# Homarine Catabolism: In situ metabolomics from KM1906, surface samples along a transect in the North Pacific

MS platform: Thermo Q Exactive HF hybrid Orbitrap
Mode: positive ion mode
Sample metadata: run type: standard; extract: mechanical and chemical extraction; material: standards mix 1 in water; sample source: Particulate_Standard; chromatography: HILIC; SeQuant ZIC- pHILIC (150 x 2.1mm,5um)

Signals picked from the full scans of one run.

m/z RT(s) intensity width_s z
122.060 337 2.7e4 22 -
144.081 337 2.5e4 22 -
219.047 338 3.5e4 43 -
469.938 338 3.4e4 57 -
256.165 338 2.9e4 42 -
123.117 338 2.6e4 33 -
126.066 338 2.5e4 16 -
136.076 338 2.4e4 18 -
97.040 339 8.2e4 21 -
111.056 339 4.8e4 27 -
368.098 339 3.0e4 20 -
166.046 339 2.9e4 28 -
88.051 339 2.7e4 48 -
158.118 340 7.7e4 42 -
161.092 340 2.5e4 22 -
117.102 340 2.5e4 18 -
681.484 340 2.4e4 15 -
199.180 341 4.9e4 92 -
288.290 341 4.6e4 27 -
389.212 341 3.8e4 42 -
198.128 341 3.7e4 100 -
297.042 341 3.2e4 11 -
211.062 341 2.5e4 9 -
62.982 342 3.5e4 74 -
65.027 342 2.6e4 27 -
394.353 342 2.4e4 31 -
108.045 343 2.9e4 17 -
227.201 343 2.5e4 27 -
289.248 343 6.8e4 75 -
216.095 343 4.3e4 27 -
160.023 343 3.7e4 14 -
109.076 343 3.1e4 30 -
185.173 344 3.6e4 101 -
242.222 344 3.0e4 26 -
330.264 344 2.6e4 15 -
482.406 344 2.5e4 8 -
258.279 344 2.4e4 15 -
286.213 345 4.2e4 35 -
229.073 345 4.0e4 29 -
274.122 345 3.3e4 20 -
91.051 345 2.9e4 20 -
182.117 345 2.9e4 17 -
140.126 345 2.6e4 6 -
396.916 346 4.7e4 81 -
233.112 346 4.1e4 56 -
241.059 346 2.4e4 15 -
125.090 347 6.3e4 89 -
209.013 348 2.6e4 39 -
436.342 349 6.4e4 56 -
62.037 349 3.5e4 20 -
125.096 349 2.7e4 48 -
95.050 350 4.5e4 5 -
75.100 351 9.8e4 44 -
236.074 351 3.3e4 58 -
590.064 351 2.5e4 9 -
97.065 351 2.4e4 45 -
398.374 352 7.8e4 27 1
271.274 352 6.1e4 71 -
366.373 352 3.3e4 43 -
199.054 352 3.0e4 27 -
357.967 352 2.9e4 37 -
127.075 352 2.5e4 16 -
165.062 353 7.8e4 25 -
311.020 353 7.3e4 30 -
162.014 353 3.1e4 42 -
180.102 353 3.0e4 25 -
125.082 353 2.5e4 13 -
195.123 353 4.2e4 7 -
121.072 353 4.2e4 20 -
208.169 353 3.9e4 85 -
425.267 353 3.3e4 48 -
473.958 353 3.3e4 51 -
330.264 353 2.8e4 12 -
149.117 354 2.9e4 32 -
205.086 354 2.5e4 8 -
327.078 354 2.4e4 6 -
356.279 354 2.4e4 7 -
285.200 355 5.1e4 55 -
221.147 355 4.7e4 27 -
239.149 355 2.7e4 31 -
102.067 357 9.5e4 25 -
384.403 357 4.6e4 33 -
140.126 357 3.1e4 37 -
153.091 357 2.5e4 6 -
227.299 358 4.7e4 49 -
216.095 358 4.2e4 28 -
302.305 358 2.4e4 20 -
359.205 358 2.4e4 22 -
244.263 359 3.7e4 58 -
103.051 360 3.6e4 10 -
142.004 360 3.0e4 45 -
124.112 360 2.5e4 15 -
708.511 361 5.4e4 10 -
218.978 361 4.2e4 35 -
313.176 361 3.9e4 58 -
188.128 361 3.3e4 68 -
72.045 361 2.9e4 9 -
209.013 361 2.9e4 43 -
334.310 361 2.7e4 42 -
144.077 361 2.5e4 50 -
217.304 362 4.8e4 46 -
118.123 362 4.7e4 71 -
94.547 362 3.9e4 6 -
211.170 362 2.8e4 9 -
230.175 363 5.3e4 42 -
273.253 363 3.7e4 48 -
122.547 363 3.5e4 23 -
663.454 363 3.2e4 78 -
231.123 363 3.2e4 27 -
170.154 363 3.2e4 30 -
344.299 363 3.1e4 9 -
64.016 363 2.9e4 49 -
313.996 364 7.5e4 74 -
66.035 364 3.9e4 16 -
493.327 364 3.3e4 66 -
256.165 364 2.8e4 38 -
109.065 364 2.5e4 15 -
163.079 365 2.9e4 31 -
218.377 365 2.6e4 10 -
159.065 365 1.1e5 40 -
226.053 365 5.7e4 23 -
95.049 365 4.6e4 6 -
144.138 365 4.4e4 82 -
158.137 365 3.4e4 53 -
327.078 365 3.0e4 34 -
97.085 365 2.9e4 38 -
246.243 365 2.5e4 10 -
464.374 366 4.1e4 84 -
241.059 366 3.0e4 5 -
214.180 366 2.9e4 6 -
73.532 366 2.4e4 7 -
107.061 366 2.4e4 15 -
212.165 367 4.6e4 119 -
245.194 367 3.5e4 37 -
193.134 367 2.9e4 84 -
153.077 367 2.6e4 44 -
286.238 367 2.4e4 6 -
166.117 367 2.4e4 4 -
425.267 368 3.3e4 10 -
336.311 368 2.5e4 12 -
119.016 369 4.1e4 46 -
342.107 369 3.1e4 42 -
138.091 369 3.0e4 61 -
344.299 370 2.7e4 20 -
75.100 372 7.4e4 5 -
342.202 372 3.5e4 55 -
264.160 372 3.1e4 26 -
368.098 372 3.1e4 11 -
420.332 372 2.9e4 18 -
162.113 372 2.6e4 5 -
203.184 372 2.5e4 17 -
330.264 373 2.6e4 11 -
227.302 374 3.6e4 21 -
457.115 374 2.5e4 16 -
357.967 374 2.4e4 23 -
447.347 374 2.4e4 17 -
122.060 374 2.4e4 26 -
324.217 375 3.2e4 20 -
227.201 375 3.1e4 46 -
149.117 375 2.7e4 10 -
340.268 376 5.5e4 94 -
438.379 376 2.4e4 29 -
75.100 376 7.9e4 6 -
227.175 376 4.8e4 50 -
128.107 376 3.4e4 38 -
286.212 376 3.1e4 12 -
318.300 376 2.8e4 15 -
118.050 377 9.7e4 29 -
261.121 377 7.9e4 79 -
258.206 377 4.6e4 124 -
199.054 377 2.6e4 13 -
105.070 377 2.4e4 15 -
76.040 378 1.1e5 36 -
84.045 378 5.3e4 63 -
100.040 378 2.8e4 71 -
394.353 380 2.6e4 12 -
136.076 381 2.5e4 16 -
139.050 382 3.8e4 79 -
155.118 384 3.0e4 81 -
316.285 385 3.5e4 46 -
95.050 386 5.4e4 17 -
356.279 386 2.4e4 12 -
94.546 387 6.6e4 10 -
153.077 387 3.3e4 23 -
138.066 387 2.5e4 5 -
87.056 387 2.4e4 36 -
106.053 388 3.5e4 10 -
244.118 388 2.7e4 18 -
103.087 389 4.1e4 63 -
154.123 389 2.4e4 40 -
330.264 389 2.4e4 11 -
147.080 390 3.8e4 38 -
134.106 392 4.7e4 16 -
170.118 392 4.1e4 67 -
167.107 392 2.9e4 19 -
229.073 392 2.7e4 24 -
148.112 392 2.6e4 18 -
401.042 392 2.6e4 18 -
315.301 393 6.1e4 55 -
135.102 393 5.1e4 39 -
